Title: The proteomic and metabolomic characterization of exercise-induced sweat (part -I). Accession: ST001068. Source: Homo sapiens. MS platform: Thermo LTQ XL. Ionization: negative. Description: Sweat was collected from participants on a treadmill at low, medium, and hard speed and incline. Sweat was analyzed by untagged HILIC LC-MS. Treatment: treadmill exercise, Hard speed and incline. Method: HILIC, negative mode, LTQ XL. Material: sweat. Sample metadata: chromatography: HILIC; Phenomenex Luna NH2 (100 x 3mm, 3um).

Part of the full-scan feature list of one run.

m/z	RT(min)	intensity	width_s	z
146.966	0.68	2.6e5	3	-
124.985	0.68	1.2e5	3	-
241.900	0.69	8.5e4	1	-
107.994	0.69	2.0e5	2	-
133.992	0.72	3.3e4	3	-
186.820	0.72	2.8e4	5	-
188.046	0.73	3.2e4	2	-
137.025	0.74	2.7e4	3	-
186.810	0.75	2.9e4	2	-
137.036	0.78	6.5e6	3	1
216.962	0.79	2.7e5	3	-
218.960	0.79	2.6e5	3	-
173.010	0.79	2.5e4	1	-
270.947	0.80	4.4e4	7	-
272.945	0.82	3.7e4	5	-
135.031	0.83	3.1e4	3	-
238.939	0.84	7.1e4	2	-
236.941	0.84	6.2e4	2	-
315.038	0.84	4.2e4	2	-
137.025	0.85	7.6e4	2	-
126.923	0.86	6.7e5	2	-
124.925	0.86	5.5e5	2	-
103.004	0.86	1.1e5	4	-
186.804	0.86	3.5e4	3	-
157.015	0.87	2.1e6	3	1
131.036	0.87	2.7e5	2	-
113.025	0.88	1.4e6	3	1
112.017	0.88	6.5e4	2	-
129.056	0.88	2.5e5	4	-
257.070	0.88	7.4e4	4	-
117.056	0.89	2.3e5	2	-
135.031	0.89	6.6e4	4	-
144.993	0.89	2.6e4	2	-
115.041	0.90	3.7e5	3	-
209.067	0.90	7.0e4	3	-
100.961	0.90	6.5e4	8	-
193.055	0.90	3.6e4	3	-
247.041	0.91	4.0e4	4	-
199.038	0.91	5.1e4	3	-
128.960	0.91	3.3e4	6	-
171.067	0.91	4.1e4	2	-
117.020	0.93	4.6e6	2	1
147.030	0.94	6.5e4	4	-
103.040	1.02	9.0e4	5	-
128.960	1.02	3.3e4	6	-
257.071	1.04	3.8e4	2	-
202.109	1.06	7.9e4	4	-
151.027	1.06	3.8e4	5	-
117.019	1.07	4.7e4	2	-
205.024	1.10	5.8e4	2	-
137.036	1.13	8.0e6	4	-
117.020	1.13	4.0e4	1	-
183.042	1.14	8.7e5	4	1
138.039	1.14	5.4e5	4	-
187.042	1.15	1.6e6	3	1
173.013	1.16	4.1e5	4	-
186.046	1.16	4.0e5	3	-
227.068	1.16	6.1e5	4	-
175.010	1.16	1.4e5	4	-
188.093	1.16	1.3e5	3	-
221.013	1.17	1.2e5	3	-
215.034	1.17	6.1e4	2	-
197.809	1.20	2.2e5	3	-
135.031	1.20	1.3e7	5	-
195.811	1.20	2.0e5	3	-
179.057	1.22	7.0e6	3	1
136.034	1.22	5.9e5	5	-
125.002	1.22	6.2e6	5	-
126.999	1.22	2.1e6	4	-
187.043	1.22	1.4e6	2	-
186.046	1.22	2.8e5	2	-
133.015	1.25	1.0e5	4	-
183.042	1.26	7.6e4	2	-
117.020	1.27	1.2e5	5	-
186.805	1.32	6.0e4	1	-
173.013	1.38	1.7e5	10	-
175.010	1.38	4.9e4	6	-
215.033	1.40	3.9e5	5	-
217.030	1.40	1.3e5	3	-
132.031	1.42	5.1e4	4	-
127.944	1.44	3.4e4	3	-
197.973	1.46	3.4e4	4	-
411.985	1.47	3.8e4	3	-
409.985	1.47	4.6e4	7	-
138.039	1.47	2.5e4	2	-
125.947	1.50	1.4e5	10	-
107.994	1.51	5.9e4	15	-
144.970	1.52	1.3e5	11	-
108.920	1.52	5.8e4	10	-
127.944	1.52	5.2e4	4	-
140.976	1.53	4.4e5	11	-
142.973	1.53	4.1e5	11	-
195.976	1.53	9.0e4	1	-
193.979	1.53	6.6e4	5	-
301.983	1.53	6.0e4	10	-
354.987	1.53	5.8e4	7	-
166.009	1.53	4.6e4	9	-
407.990	1.53	3.9e4	4	-
109.948	1.53	3.1e4	2	-
303.980	1.53	5.4e4	7	-
246.982	1.53	3.2e4	2	-
106.923	1.54	5.9e4	4	-
409.989	1.55	4.6e4	2	-
128.978	1.56	3.5e4	3	-
123.950	1.56	1.2e5	11	-
126.981	1.56	8.3e4	11	-
146.047	1.56	2.5e4	3	-
132.031	1.58	9.3e4	3	-
164.013	1.58	1.5e5	8	-
117.998	1.58	4.7e4	1	-
129.039	1.58	3.7e4	5	-
133.015	1.59	1.4e6	2	1
115.004	1.59	9.0e4	2	-
160.062	1.59	3.9e4	1	-
173.028	1.60	5.2e4	1	-
231.032	1.60	5.0e4	2	-
128.036	1.62	5.3e5	12	-
247.042	1.62	6.0e4	4	-
187.042	1.62	1.5e5	9	-
183.041	1.65	4.3e4	8	-
227.104	1.67	3.7e5	4	1
100.961	1.67	4.2e4	5	-
263.081	1.68	2.0e5	4	-
265.078	1.68	6.1e4	3	-
186.046	1.68	4.9e4	6	-
117.020	1.68	3.5e4	3	-
138.038	1.68	2.6e4	2	-
135.030	1.69	4.0e5	17	-
175.025	1.76	8.5e5	5	1
157.015	1.78	7.7e4	5	-
100.962	1.82	4.5e4	10	-
160.062	1.88	3.6e4	3	-
190.073	1.91	5.7e4	3	-
129.056	1.93	2.1e4	1	-
146.046	1.96	6.1e4	4	-
186.794	1.99	2.8e4	1	-
186.816	2.01	3.6e4	2	-
100.961	2.02	3.9e4	18	-
129.056	2.04	2.4e4	1	-
101.025	2.05	3.3e4	3	-
145.015	2.07	1.2e5	3	-
186.805	2.07	2.9e4	1	-
106.042	2.08	3.0e5	3	-
105.020	2.09	5.5e4	4	-
186.820	2.12	2.8e4	2	-
229.156	2.15	9.3e4	8	-
128.036	2.19	3.1e4	4	-
128.960	2.20	3.2e4	1	-
247.041	2.22	4.3e4	18	-
128.036	2.27	2.6e4	1	-
124.008	2.30	1.0e5	5	-
100.961	2.30	4.6e4	24	-
176.057	2.32	4.4e4	4	-
128.960	2.32	3.2e4	6	-
186.812	2.34	3.2e4	2	-
128.036	2.38	3.2e4	3	-
257.070	2.38	3.1e4	4	-
186.785	2.41	2.9e4	2	-
247.043	2.41	2.9e4	6	-
186.808	2.43	3.2e4	4	-
133.015	2.43	3.1e4	3	-
146.046	2.44	2.8e5	5	-
257.069	2.49	2.7e4	3	-
128.960	2.51	3.8e4	2	-
247.041	2.54	4.5e4	3	-
199.073	2.55	6.5e4	4	-
128.036	2.60	2.7e4	3	-
247.040	2.60	4.2e4	2	-
186.807	2.61	2.5e4	3	-
129.056	2.61	2.4e4	2	-
167.021	2.62	1.2e5	5	-
128.036	2.67	2.1e4	2	-
128.036	2.73	2.9e4	1	-
186.816	2.73	3.5e4	2	-
257.070	2.74	3.4e4	1	-
193.054	2.82	3.4e4	4	-
186.808	2.83	3.5e4	1	-
247.042	2.84	1.4e5	5	-
257.070	2.84	6.8e4	5	-
249.038	2.84	5.7e4	6	-
128.961	2.86	3.0e4	1	-
166.008	2.91	3.2e4	2	-
130.040	2.94	1.4e5	4	-
340.108	2.94	6.2e4	8	-
257.079	2.95	7.8e5	6	-
175.045	2.95	7.3e4	4	-
128.036	2.97	2.4e7	7	1
174.041	2.97	8.1e5	6	-
279.060	2.97	1.1e5	5	-
258.082	2.97	8.9e4	5	-
196.023	2.97	5.9e4	6	-
134.050	2.97	5.6e4	7	-
100.961	2.98	8.5e4	10	-
340.110	3.01	5.4e4	3	-
133.015	3.02	4.9e4	15	-
175.045	3.03	4.8e4	2	-
164.013	3.04	1.2e5	13	-
137.105	3.06	2.6e4	2	-
340.106	3.07	4.2e4	5	-
229.083	3.08	3.5e4	2	-
129.057	3.11	3.2e4	2	-
249.038	3.12	3.6e4	2	-
247.042	3.12	6.7e4	6	-
257.069	3.13	3.0e4	1	-
186.804	3.14	3.0e4	3	-
186.824	3.17	3.1e4	3	-
100.961	3.19	3.6e4	5	-
129.056	3.19	2.9e4	2	-
247.042	3.24	2.8e4	2	-
257.070	3.24	3.0e4	5	-
128.960	3.26	2.7e4	3	-
186.806	3.28	2.9e4	1	-
100.961	3.33	4.5e4	7	-
129.039	3.40	4.5e4	4	-
186.800	3.40	2.6e4	1	-
249.039	3.41	2.7e4	2	-
174.042	3.41	2.6e4	2	-
154.058	3.44	9.0e4	7	-
257.070	3.44	6.9e4	11	-
247.041	3.44	6.9e4	11	-
128.960	3.45	3.5e4	6	-
193.054	3.47	3.9e4	9	-
100.961	3.48	3.6e4	4	-
128.960	3.50	3.6e4	2	-
186.812	3.50	3.2e4	4	-
129.039	3.52	3.2e4	3	-
100.961	3.52	3.2e4	5	-
193.054	3.60	2.4e4	1	-
129.056	3.63	2.6e4	2	-
186.821	3.64	2.6e4	1	-
186.817	3.67	2.6e4	2	-
118.932	3.68	2.2e4	1	-
129.056	3.72	2.3e4	2	-
186.800	3.75	2.9e4	2	-
186.802	3.80	4.2e4	1	-
118.931	3.84	4.7e4	24	-
298.881	3.84	4.1e4	2	-
172.986	3.84	4.3e4	8	-
130.958	3.85	3.5e5	28	-
380.844	3.86	6.5e4	8	-
186.813	3.86	3.1e4	2	-
215.068	3.86	5.2e4	3	-
186.799	3.86	2.6e4	2	-
115.004	3.88	2.8e4	1	-
298.878	3.89	2.8e4	1	-
296.883	3.93	1.6e5	22	-
128.960	3.93	4.4e6	29	-
212.921	3.93	3.4e5	24	-
214.919	3.94	5.1e4	16	-
129.963	3.94	1.1e5	26	-
172.986	3.95	4.7e4	15	-
298.881	3.96	3.9e4	3	-
298.881	4.00	2.8e4	4	-
214.919	4.06	4.2e4	5	-
118.931	4.18	3.2e4	3	-
172.986	4.19	3.0e4	1	-
137.036	4.20	3.2e4	3	-
264.029	4.22	2.8e4	2	-
137.036	4.24	3.3e4	2	-
296.883	4.25	2.5e4	1	-
264.030	4.26	2.3e4	1	-
186.806	4.30	3.4e4	3	-
137.036	4.32	3.9e4	3	-
186.815	4.32	2.6e4	2	-
186.802	4.36	3.3e4	1	-
137.036	4.41	4.2e4	8	-
129.056	4.41	2.7e4	4	-
186.807	4.41	2.6e4	2	-
186.804	4.46	2.6e4	2	-
157.012	4.51	1.2e5	19	-
316.948	4.53	5.6e5	21	-
452.923	4.53	2.2e5	18	-
186.815	4.53	4.4e4	3	-
102.957	4.55	5.1e4	7	-
114.990	4.56	1.3e5	19	-
249.965	4.56	7.7e4	10	-
128.036	4.56	4.9e4	3	-
384.936	4.57	3.1e5	19	-
182.978	4.58	3.5e4	3	-
181.977	4.59	9.5e4	14	-
248.961	4.61	1.3e6	22	-
520.911	4.61	1.2e5	16	-
113.989	4.61	3.5e5	24	-
112.974	4.62	7.8e4	2	-
102.957	4.65	5.7e4	4	-
112.986	4.65	1.5e7	26	-
180.973	4.65	2.1e6	22	-
112.974	4.71	6.0e4	2	-
113.001	4.73	5.3e4	2	-
112.997	4.77	6.8e4	2	-
186.807	4.79	3.6e4	2	-
128.036	4.82	3.2e4	1	-
102.957	4.84	3.3e4	6	-
128.036	4.88	3.2e4	2	-
186.806	4.94	4.5e4	2	-
452.922	4.95	4.1e4	3	-
129.056	4.96	2.4e4	1	-
384.936	5.03	3.4e4	1	-
157.012	5.10	3.1e4	5	-
137.036	5.10	3.1e4	1	-
128.960	5.11	1.2e5	43	-
128.036	5.15	4.3e4	17	-
137.036	5.28	2.2e4	2	-
137.010	5.30	2.6e4	2	-
186.808	5.32	3.3e4	1	-
186.802	5.39	3.6e4	2	-
121.030	5.41	2.6e4	1	-
248.962	5.41	3.4e4	2	-
128.036	5.43	3.9e4	4	-
186.795	5.45	2.3e4	2	-
186.820	5.46	2.4e4	1	-
248.960	5.47	3.5e4	2	-
118.051	5.48	2.1e5	21	-
123.062	5.49	8.8e4	20	-
257.070	5.49	5.9e4	5	-
193.054	5.50	4.3e4	5	-
186.790	5.54	2.5e4	3	-
128.036	5.58	3.7e4	7	-
248.962	5.62	2.7e4	1	-
121.030	5.65	2.8e4	1	-
128.036	5.68	4.3e4	8	-
113.989	5.70	2.6e4	2	-
186.797	5.70	2.7e4	2	-
186.816	5.73	3.9e4	2	-
121.030	5.76	2.7e4	3	-
172.023	5.78	2.0e5	5	-
231.061	5.78	9.0e4	5	-
186.822	5.80	2.6e4	2	-
108.043	5.80	2.1e5	4	-
104.036	5.81	2.4e6	5	1
150.042	5.81	3.6e4	4	-
131.047	5.82	2.8e5	3	-
199.034	5.82	2.6e4	1	-
128.036	5.82	2.8e4	2	-
186.802	5.83	2.7e4	4	-
113.036	5.83	2.3e4	1	-
145.062	5.84	6.3e4	3	-
121.030	5.87	3.5e4	2	-
128.036	5.88	3.2e4	1	-
105.039	5.89	3.2e4	1	-
121.030	5.92	2.5e4	2	-
128.036	5.92	4.4e4	2	-
257.069	5.93	3.9e4	3	-
248.961	5.96	2.6e4	2	-
128.036	5.98	4.5e4	2	-
137.036	5.98	3.2e4	7	-
186.817	6.01	3.3e4	2	-
180.973	6.01	3.0e4	3	-
128.036	6.08	3.1e4	7	-
265.095	6.10	3.5e4	2	-
108.043	6.10	3.1e4	1	-
186.800	6.20	2.9e4	2	-
121.030	6.22	3.5e4	5	-
174.041	6.23	7.7e4	2	-
186.805	6.25	3.2e4	1	-
186.826	6.26	3.4e4	2	-
128.036	6.28	2.8e4	3	-
129.056	6.28	2.5e4	3	-
131.083	6.32	2.3e5	3	-
349.185	6.32	1.4e5	2	-
242.076	6.32	8.2e4	3	-
174.089	6.33	2.9e6	3	1
128.036	6.33	3.1e4	3	-
220.094	6.33	1.7e5	2	-
186.808	6.33	3.5e4	2	-
123.062	6.36	3.0e4	3	-
186.813	6.38	2.7e4	2	-
123.062	6.41	3.7e4	13	-
175.073	6.42	3.6e4	3	-
186.803	6.44	3.0e4	2	-
129.056	6.46	2.6e4	4	-
146.046	6.47	2.4e6	2	1
152.060	6.47	1.9e6	2	-
128.036	6.47	2.3e5	2	-
134.050	6.47	1.3e5	2	-
214.034	6.47	3.1e4	3	-
102.056	6.47	3.0e4	1	-
191.020	6.47	1.4e5	2	-
151.057	6.47	8.5e4	2	-
166.014	6.49	1.9e4	1	-
121.030	6.52	2.4e4	2	-
222.050	6.53	4.4e4	4	-
154.063	6.53	1.5e6	4	1
163.074	6.57	5.4e5	5	-
136.039	6.60	3.7e4	2	-
115.004	6.60	6.3e4	2	-
132.031	6.61	2.5e6	2	1
137.041	6.61	1.5e6	3	-
200.018	6.62	3.7e4	2	-
191.020	6.63	7.5e4	2	-
121.030	6.63	2.7e4	2	-
186.806	6.64	3.9e4	2	-
123.062	6.65	4.6e4	3	-
128.036	6.65	3.9e4	3	-
161.057	6.66	6.6e4	3	-
131.047	6.67	3.9e4	2	-
137.009	6.68	2.4e4	2	-
186.803	6.72	2.8e4	2	-
164.948	6.74	3.0e4	3	-
194.928	6.74	4.9e5	2	-
